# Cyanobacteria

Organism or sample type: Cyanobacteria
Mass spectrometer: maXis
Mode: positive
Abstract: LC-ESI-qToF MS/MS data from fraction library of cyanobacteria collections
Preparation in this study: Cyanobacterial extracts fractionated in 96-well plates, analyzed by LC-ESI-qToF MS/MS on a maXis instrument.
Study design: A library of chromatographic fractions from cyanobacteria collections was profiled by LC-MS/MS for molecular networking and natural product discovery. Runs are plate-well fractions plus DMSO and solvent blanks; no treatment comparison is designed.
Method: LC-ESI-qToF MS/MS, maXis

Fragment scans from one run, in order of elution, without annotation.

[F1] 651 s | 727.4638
strong (>30%): 727.4568
medium (5-30%): 147.0739 158.9663 226.9496 236.1529 274.1328 281.0132 291.2201 317.1583 388.8469 428.8079 430.9372 454.1261 469.9459 549.0945 657.3698 663.4852 685.4471

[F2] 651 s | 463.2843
strong (>30%): 463.2867
medium (5-30%): 133.0975 141.1772 149.0233 158.9605 226.9496 242.2786 275.1673 320.8695 326.8905 389.2221 393.1723 393.2011 394.2543 397.2436 419.3214 460.8094 461.3423

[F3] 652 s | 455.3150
strong (>30%): 455.3128
weak (<5%): 171.1270 184.8872 185.8955 189.0210 218.9945 226.2460 252.8727 258.2817 285.1425 320.8716 327.2043 329.1712 352.2704 385.2885 411.3666 453.2089 453.2881

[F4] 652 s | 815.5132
strong (>30%): 815.5091
medium (5-30%): 120.9895 158.9650 204.9854 218.9164 225.1426 226.9508 228.9603 338.1451 385.2299 442.8690 454.9756 458.8470 499.8996 556.8741 786.5032 811.5775 813.6361

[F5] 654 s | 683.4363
strong (>30%): 683.4337
medium (5-30%): 48.9106 129.9891 150.1291 226.9502 227.9592 242.9617 243.1262 284.1125 295.1884 408.9372 441.3004 470.8805 515.0595 573.9121 613.3256 643.5743 646.3898

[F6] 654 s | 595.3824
strong (>30%): 595.3829
medium (5-30%): 137.0977 158.9718 184.8929 226.9539 229.1688 243.9368 252.8805 254.1378 284.2970 291.8943 327.8571 362.9302 388.8535 456.8412 509.2912 525.2863 526.2539

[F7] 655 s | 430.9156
strong (>30%): 158.9651 226.9518
medium (5-30%): 61.9357 90.9728 149.0205 167.0304 184.8891 227.9538 252.8929 265.9682 285.2099 291.8767 302.1805 311.2902 349.1248 363.9307 428.2362 429.3141

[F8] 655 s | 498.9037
strong (>30%): 158.9617 226.9522 455.3130
medium (5-30%): 51.9834 110.9568 184.8899 217.1048 227.9555 294.9412 320.8632 333.1027 362.9299 388.8417 456.3147 463.2747 495.5605 496.5464 496.5856

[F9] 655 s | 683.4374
strong (>30%): 683.4321
medium (5-30%): 122.0955 177.0326 226.9521 228.9574 243.1194 286.8188 306.8901 336.9240 358.0731 362.9352 450.8418 531.0347 602.2793 614.3450 679.4360 680.4362 681.4272

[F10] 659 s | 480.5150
strong (>30%): 441.2967 480.5151
medium (5-30%): 173.0801 188.1002 210.1151 256.2663 258.2595 298.1565 330.8979 405.3021 442.3017 443.3050 451.2266 477.3011 478.2285 478.2720 478.3216 478.4951

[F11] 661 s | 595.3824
strong (>30%): 595.3867
medium (5-30%): 184.8949 186.8851 226.9506 227.1936 235.1336 294.9406 320.8668 347.7955 443.8844 456.8424 525.2872 526.3047 547.2890 592.4960 592.9052 593.2639 593.3624

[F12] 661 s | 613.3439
strong (>30%): 613.3425
medium (5-30%): 63.9394 107.9669 122.0967 198.1313 223.0844 299.0616 336.8298 355.0757 357.0819 379.9133 437.2214 543.9324 546.3210 573.3735 573.6261 611.4073 611.5821

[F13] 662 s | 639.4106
strong (>30%): 639.4055
medium (5-30%): 178.0858 197.9716 257.0970 265.9555 301.1786 324.9337 349.2594 406.9633 469.9221 511.9114 557.2513 569.3071 598.8712 624.9385 636.4113 637.3721 637.4087

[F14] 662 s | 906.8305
strong (>30%): 226.9515 634.8793 770.8446
medium (5-30%): 158.9676 197.9772 200.9483 227.9557 265.9628 362.9225 430.9293 441.3026 498.8922 566.8849 605.8906 702.8679 771.8552 903.5682 904.5777

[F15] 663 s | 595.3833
strong (>30%): 595.3832
medium (5-30%): 184.8878 226.9536 236.2366 252.8745 254.2822 289.1938 320.8923 362.9309 461.4097 464.5145 524.2741 525.2863 551.3238 551.6136 592.3575 592.8824 593.3669

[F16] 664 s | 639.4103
strong (>30%): 639.4090
medium (5-30%): 130.0047 161.1186 226.9487 257.0869 265.9598 312.3428 385.2613 401.9312 441.2999 447.7158 508.5430 558.5451 570.4621 619.4366 636.8901 637.3473 637.3913

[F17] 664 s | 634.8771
strong (>30%): 158.9646 226.9511 362.9227
medium (5-30%): 159.9712 287.1442 289.1966 347.1603 362.9934 364.9255 388.1967 430.9136 498.8546 498.9016 551.3600 563.8376 569.3066 569.4661 633.1123

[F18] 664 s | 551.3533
strong (>30%): 551.3565
medium (5-30%): 121.0859 145.9756 168.1382 225.1278 257.8470 310.3551 325.2058 362.9214 383.1842 465.2602 481.2655 482.2581 492.5374 497.2689 507.2423 549.3185 549.3349

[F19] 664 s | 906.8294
strong (>30%): 226.9528 903.5654
medium (5-30%): 158.9684 294.9390 362.9244 393.9075 431.9096 434.2830 447.8969 455.3409 483.0717 537.9089 566.8861 567.8951 634.8904 702.8688 770.8420 904.5646

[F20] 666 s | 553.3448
strong (>30%): 497.2781 498.2783 551.3521
medium (5-30%): 108.0823 226.9520 441.2135 497.5615 499.2913 550.6138 551.2188 551.2889 551.8336 553.3517
weak (<5%): 172.0731 199.0925 386.9148 539.2890 551.6066

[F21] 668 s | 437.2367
strong (>30%): 437.2352
medium (5-30%): 320.8649 435.2723 435.2847
weak (<5%): 149.0238 172.0970 188.1056 242.2761 244.1322 265.1430 301.1780 304.9894 322.8663 339.0793 387.0957 388.8488 434.2836 435.3158

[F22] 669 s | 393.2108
strong (>30%): 393.2118
medium (5-30%): 149.0228 158.9613 189.0764 190.0931 226.9530 230.9259 238.9549 241.0732 330.2763 331.2211
weak (<5%): 184.8907 209.0870 254.8873 265.9639 321.0032 346.7758 391.2289

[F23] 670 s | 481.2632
strong (>30%): 481.2640
medium (5-30%): 214.1857 226.9502 228.2306 256.2523 349.1853 353.1462 354.7901 407.9761 411.2369 411.9091 433.3226 436.9429 441.2993 442.2299 442.2975 461.4743 478.2428

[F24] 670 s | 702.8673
strong (>30%): 158.9631 226.9513 430.9124
medium (5-30%): 119.0863 151.1013 231.8099 362.9286 365.8897 366.2172 421.1173 437.2397 498.8986 564.9742 566.8900 634.8778 670.4535 700.1974 700.5819

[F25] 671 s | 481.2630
strong (>30%): 481.2630
medium (5-30%): 149.0287 230.9316 337.1475 340.3674 345.0208 378.0223 419.2361 438.4580 441.2991 442.2971 463.2498 473.3322 478.2860 478.5296 479.2372
weak (<5%): 348.2186 356.4260

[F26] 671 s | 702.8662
strong (>30%): 158.9645 226.9522 362.9315 430.9148
medium (5-30%): 191.0985 232.9929 264.2658 271.0894 282.8892 294.9318 401.9529 428.9457 431.9195 498.9004 499.8340 566.8901 636.4073 700.7611

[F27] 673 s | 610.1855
strong (>30%): 129.9914 131.0754 135.0054 200.9493 249.1419 267.0000 282.0438 282.3148 322.8869 326.9696 355.0665 357.0583 417.9231 489.0424 520.5795 564.6004 608.6627 610.1892

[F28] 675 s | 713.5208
strong (>30%): 713.5168
medium (5-30%): 158.9628 200.9593 226.9534 231.2098 257.1063 271.0796 272.6988 362.9250 430.9176 440.9465 509.1945 645.4683 692.3237 710.5858 710.9703 711.0788 711.4300

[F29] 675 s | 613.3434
strong (>30%): 613.3436
medium (5-30%): 158.9610 221.0821 222.0864 223.0930 226.9466 325.0697 355.0668 358.9892 487.0787 590.8561 609.3947 610.1691 610.4019 611.1979 611.2515 611.3456 611.4286

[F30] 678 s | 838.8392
strong (>30%): 226.9506
medium (5-30%): 158.9657 265.9622 267.0418 362.9247 429.2988 431.9187 434.8839 465.2980 475.3072 498.9025 566.8854 634.8855 702.8581 703.8444 705.8354 771.4604 773.4794
